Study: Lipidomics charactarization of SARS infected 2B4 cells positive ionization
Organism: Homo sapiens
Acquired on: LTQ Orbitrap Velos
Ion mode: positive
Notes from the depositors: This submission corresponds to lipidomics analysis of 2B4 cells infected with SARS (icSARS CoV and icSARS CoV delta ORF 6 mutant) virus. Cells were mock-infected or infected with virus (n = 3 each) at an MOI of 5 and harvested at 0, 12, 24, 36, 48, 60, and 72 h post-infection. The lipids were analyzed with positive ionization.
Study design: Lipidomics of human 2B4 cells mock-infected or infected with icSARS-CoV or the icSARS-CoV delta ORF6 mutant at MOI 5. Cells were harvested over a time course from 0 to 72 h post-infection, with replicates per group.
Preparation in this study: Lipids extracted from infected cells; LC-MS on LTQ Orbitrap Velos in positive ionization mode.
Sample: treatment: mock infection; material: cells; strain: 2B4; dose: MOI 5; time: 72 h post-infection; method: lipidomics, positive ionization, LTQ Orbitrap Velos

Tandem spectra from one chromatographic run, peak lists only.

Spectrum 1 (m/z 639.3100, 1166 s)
60-100%: 582.3426	583.2361
5-25%: 527.3087	581.5074
0-5%: 526.2274	584.1216

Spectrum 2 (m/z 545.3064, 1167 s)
60-100%: 527.2938	528.3429
25-60%: 489.2151
5-25%: 323.1193	433.2167	471.2089	485.3226	517.3029
0-5%: 183.0304	197.0748	207.0320	209.0980	235.1059	253.0426	291.1598	309.1095	486.2146	510.4161

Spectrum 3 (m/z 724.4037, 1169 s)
60-100%: 706.4917	707.4348
5-25%: 184.0649	259.2406	364.2621	441.2753	573.4283	626.5220	637.4757	650.3592	663.4651	664.5525	665.3288	668.5174	675.5399	688.3006	689.4877	690.5848	692.4617	693.2441	694.3979	708.1520	715.9029
0-5%: 330.1401	361.2421	368.3358	448.3971	457.3307	473.2930	557.3970	583.4288	589.2084	671.4943	678.5518	681.3962	697.5433

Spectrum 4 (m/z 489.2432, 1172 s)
60-100%: 433.1955
25-60%: 471.2906
5-25%: 359.1458	400.9900	415.0670	453.2863	480.9138
0-5%: 377.2025	400.2661	409.0203	419.1440	429.0204	443.2990	461.3419	470.5388	472.3911

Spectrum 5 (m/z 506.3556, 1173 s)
60-100%: 506.3503
5-25%: 240.0247	365.2632	446.2545	488.3150	497.8220
0-5%: 104.0591	124.9072	180.9484	184.0064	198.9686	379.1835	417.3731	435.2482	436.2474	445.2634	447.2521	449.2382	450.2157	467.3151	468.3223	469.2823	470.3175	471.2453	487.4251	489.3000	498.4950

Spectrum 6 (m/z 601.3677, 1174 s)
60-100%: 571.3172
25-60%: 583.2892	584.3282	592.9409
5-25%: 201.0177	263.1964	265.2227	319.2453	341.2572	351.2286	395.2721	401.2321	480.7526	527.3647	529.3064	545.2927	565.3043	566.2634
0-5%: 184.0759	243.1325	283.2202	313.1076	314.2318	317.1920	321.2689	333.1476	339.3026	345.2715	369.2740	381.2097	481.3646	531.2242	544.2484	555.2832	573.3041	590.1835

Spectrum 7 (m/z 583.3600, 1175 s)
60-100%: 527.2376
25-60%: 219.1634
5-25%: 526.2412
0-5%: 365.1789	471.2028	527.9545

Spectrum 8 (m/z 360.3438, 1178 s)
60-100%: 360.3398
5-25%: 298.2745	304.2506	342.2819
0-5%: 122.0545	255.2061	272.1150	299.1713

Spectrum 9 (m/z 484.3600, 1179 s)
60-100%: 104.0527
25-60%: 105.0529	466.2964	475.8651
5-25%: 106.0559	270.2155	288.2939	383.2551	395.2563	396.1945	424.2758	428.2281	441.2751	447.3347	448.3069	465.3624	467.2693
0-5%: 184.0046	302.1503	330.2455	344.2058	345.3053	372.2129	384.2514	425.3200	429.1033	438.3357	440.2798	452.3597

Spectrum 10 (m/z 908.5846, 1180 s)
60-100%: 890.6426	891.6223
25-60%: 648.6036	873.6199
5-25%: 286.9807	477.4400	504.2856	505.4193	533.5555	548.7729	551.3881	570.1738	572.3136	575.3726	578.5303	647.5082	723.6326	767.5720	769.4606	784.4240	788.4396	793.5456	795.6320	817.6456	819.6623	829.3462	832.5606	838.6236	842.0363	849.4512	852.6573	854.6536	863.7262	866.3096	872.4938	878.3971

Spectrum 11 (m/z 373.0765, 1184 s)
60-100%: 327.2110
25-60%: 303.1848	355.2108
5-25%: 317.1323	354.2677	356.1399	357.0441
0-5%: 261.1165	270.8994	289.1582	298.1549	299.1238	312.2343	313.2562	316.1550	337.2569	341.2054	345.2494

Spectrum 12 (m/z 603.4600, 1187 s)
60-100%: 530.3729
5-25%: 404.1885	529.3841	573.3376	586.3888
0-5%: 265.2802	291.1827	335.2898	336.2184	403.2030	531.2709	543.3645	585.3632

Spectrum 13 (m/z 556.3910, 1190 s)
60-100%: 415.2858
25-60%: 500.3652	538.2479	539.3568
5-25%: 223.1698	297.1364	373.2201	374.2100	381.1834	513.3567	547.5107
0-5%: 184.0848	270.2260	286.2975	288.3240	295.1982	296.1653	304.2254	360.2820	361.3239	371.2124	372.2339	482.3927	486.3343	497.3513	512.4149	520.2811

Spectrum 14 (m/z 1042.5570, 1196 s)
60-100%: 777.4052
25-60%: 493.2378	857.4636
5-25%: 289.1032	573.3606	1025.5416	1042.5709
0-5%: 759.5134	778.3619	909.4851	927.5806	1024.5558

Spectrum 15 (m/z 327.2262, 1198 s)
60-100%: 271.1046	309.2053
25-60%: 250.9781	299.2634
5-25%: 133.0652	135.1289	177.0551	211.1935	214.9786	221.0863	243.1801	245.1831	253.1473	257.1859	267.2154	269.1073	281.2023	283.1587	284.2916	285.1852	291.2636	308.2884	310.2289
0-5%: 137.1151	175.0247	199.1759	209.0755	217.1707	227.1775	239.1783	261.2707	270.1739	282.3206	292.2983	295.2550	318.2247

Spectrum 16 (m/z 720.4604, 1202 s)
60-100%: 637.4888	655.4080
25-60%: 184.0036	599.3632	702.4252	703.3934
5-25%: 259.1946	543.3890	581.4982	671.5426	684.5039
0-5%: 185.0751	203.1230	333.3265	461.3904	535.4785	538.2772	577.4963	579.5625	615.4133	617.5259	633.4538	638.3419	640.2516	660.6812	672.8292	674.4933	676.5043	685.6302	690.3203	711.7241

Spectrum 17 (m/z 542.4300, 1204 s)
60-100%: 281.1472	282.1506	359.2096
25-60%: 195.0949	196.1072	358.2167
5-25%: 149.1018	197.0978	283.1392	360.1914	493.4394	523.4520	524.4342
0-5%: 139.0369	150.1051	151.0797	167.0893	494.4297	497.4179	525.3530

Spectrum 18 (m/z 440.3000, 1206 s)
60-100%: 421.3124	422.2875
5-25%: 284.2830	285.2884	286.2805
0-5%: 267.2680	397.2666	420.3502

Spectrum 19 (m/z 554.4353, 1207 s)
60-100%: 372.2210
25-60%: 295.1614
5-25%: 354.2220	413.2575	536.3416	537.1870
0-5%: 324.2052	506.3983	510.4180

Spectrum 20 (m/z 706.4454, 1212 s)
60-100%: 577.3768	688.3989	689.3998
25-60%: 183.9786
5-25%: 291.2880	335.2571	441.2695	521.1669	559.2375	565.4507	575.3456	576.7212	586.6440	615.4559	617.6017	633.2968	634.4171	643.4386	646.5039	650.3857	660.4080	661.4431	670.5189	671.4521	697.6752
0-5%: 184.9500	234.9726	371.1525	373.1794	437.2687	485.0746	580.3442	589.2895	608.4791	627.9290	657.2804

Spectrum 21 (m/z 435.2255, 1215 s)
60-100%: 379.1534
5-25%: 323.0986	361.1488	417.2097
0-5%: 305.0736

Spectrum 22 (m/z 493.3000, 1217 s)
60-100%: 184.0418	436.2408	437.2291
5-25%: 380.1482	381.1586	418.2522	435.2482
0-5%: 324.1736	325.1644	379.1404	419.2363	475.3180	476.2951

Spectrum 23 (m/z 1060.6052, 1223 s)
60-100%: 819.4407	833.4417
25-60%: 549.2875
5-25%: 251.1396	265.2074	535.3130	609.4800	793.4063	1042.7423	1043.6786
0-5%: 327.3221	493.2299	611.4025	741.4409	777.4791	818.2108	820.1530	875.5364	952.8594	1024.7227	1025.4304	1052.3899

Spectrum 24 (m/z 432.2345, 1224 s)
60-100%: 249.1437	270.2769	349.2312
25-60%: 98.9835	165.0898	184.0714	279.1535	331.2211	361.2686	376.2075	403.3142	432.2297
5-25%: 107.0479	120.0800	151.0508	166.0849	233.1492	250.1480	261.1444	271.2805	279.1941	280.1583	288.2869	298.3087	303.2285	312.2963	316.3162	317.2420	332.2252	333.2365	350.2342	375.2059	395.2507	396.2568	404.3204	414.0774

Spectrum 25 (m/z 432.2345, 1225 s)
60-100%: 415.2270
25-60%: 289.0779	414.2802
5-25%: 270.2296	273.1562	279.1009	288.2568	320.8895	322.8862	344.0210	349.2173	361.3235	362.3003	375.2015	376.1999	386.3836	396.3127	403.3825	413.2253	423.4740
0-5%: 165.0190	166.1003	278.2507	298.3471	312.2944	317.2188	318.9750	321.8932	331.2545	350.2571	358.3238	372.3490	387.3111	395.3044	397.3548	404.2932

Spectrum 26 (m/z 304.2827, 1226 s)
60-100%: 304.2799
5-25%: 122.0803	256.2616
0-5%: 91.0536	118.0854	136.0746	212.2356	286.2716

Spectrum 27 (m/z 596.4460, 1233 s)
60-100%: 337.1705
25-60%: 414.2255
5-25%: 237.0690	281.0962	338.2633	578.3572
0-5%: 140.9983	293.1290	304.2670	455.3155	579.3215

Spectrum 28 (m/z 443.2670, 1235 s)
60-100%: 387.1996
25-60%: 425.3000
5-25%: 288.2708	388.1892
0-5%: 155.0523	270.3279	289.2201	316.1742	331.2109	369.2082	373.1902	384.3001	386.2168	397.2445	407.3549	415.2484	424.3629	426.2615

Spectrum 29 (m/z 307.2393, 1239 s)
60-100%: 251.1014
25-60%: 201.1247
5-25%: 145.0679	195.0825	289.1969
0-5%: 249.1850	290.2299

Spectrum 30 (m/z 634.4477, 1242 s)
60-100%: 184.0718
25-60%: 493.3860
5-25%: 133.0849	291.2292
0-5%: 102.1278	109.0896	109.1007	115.1479	155.1055	165.0891	180.1369	247.2031	296.3356	381.1024	450.1134	530.9603

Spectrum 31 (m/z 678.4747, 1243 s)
60-100%: 177.0893	184.0717
5-25%: 133.0636	133.0847	291.2300
0-5%: 177.1105	185.0757	186.0770	247.2018	284.2823	503.1629	648.7886

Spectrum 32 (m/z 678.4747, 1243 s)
60-100%: 661.4607
25-60%: 177.0384	184.0191
5-25%: 618.4835	660.4219
0-5%: 184.9274	291.2204	335.3096	535.4420	537.4462	573.4703	617.5984

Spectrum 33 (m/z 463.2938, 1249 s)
60-100%: 389.1909	407.1960
25-60%: 445.2785
0-5%: 333.1422	351.1373	389.8455	407.8438

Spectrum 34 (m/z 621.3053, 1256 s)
60-100%: 621.3002
25-60%: 565.2281
5-25%: 566.2500
0-5%: 415.1287	603.4213

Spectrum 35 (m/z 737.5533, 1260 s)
60-100%: 719.4638	720.4293
5-25%: 177.0490	184.1359	263.2463	278.9193	453.3679	459.3788	467.2814	477.4343	497.4789	511.4429	543.3708	552.4640	555.2821	587.3828	639.5207	665.2684	677.6473	679.4934	681.4397	682.4391	693.4617	694.4445	695.7903	701.4937	702.5392	707.4765	725.0551	728.6894	729.4537
0-5%: 299.3584	336.2955	601.6021	625.4843	657.7106

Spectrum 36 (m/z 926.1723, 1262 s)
60-100%: 552.1706
5-25%: 339.9724	570.1566	909.1056
0-5%: 524.1575	665.5292	666.5379

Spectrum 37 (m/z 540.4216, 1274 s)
60-100%: 281.1213	540.4283
25-60%: 195.0608	358.1805	522.3717	523.3934
5-25%: 115.0196	167.0451	237.0638	270.2367	304.2471
0-5%: 137.0158	139.0830	149.0870	151.0770	177.1369	193.1036	195.9693	219.0877	225.0293	253.1465	256.2240	268.2361	282.1774	286.2454	288.2471	340.2502	383.3080	492.3924	496.4087

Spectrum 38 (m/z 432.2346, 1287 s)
60-100%: 415.2142
25-60%: 414.2471
5-25%: 171.0747	172.0908	184.0886	270.2843	273.2104	279.1378	298.3512	316.3569	317.3258	320.8983	322.8939	331.2381	332.1843	344.0187	361.2736	362.1770	372.3419	375.3742	376.2310	397.3404	403.3195	404.3372	413.3780	422.9620
0-5%: 166.1548	280.2056	288.3453	318.7548	343.0270	345.2667	349.1660	358.2358	396.2775	423.9528

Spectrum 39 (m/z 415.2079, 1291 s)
60-100%: 119.0318
25-60%: 295.0787
5-25%: 126.9649	132.9963	277.0649	397.2433
0-5%: 91.0538	151.0492	247.0696	259.0922	270.2382	279.0877	298.2843	359.2096

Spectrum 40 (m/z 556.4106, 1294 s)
60-100%: 270.2768
5-25%: 130.0634	189.7996	197.0801	227.2341	241.9396	297.1674	320.3210	415.8144	548.1155	556.4099
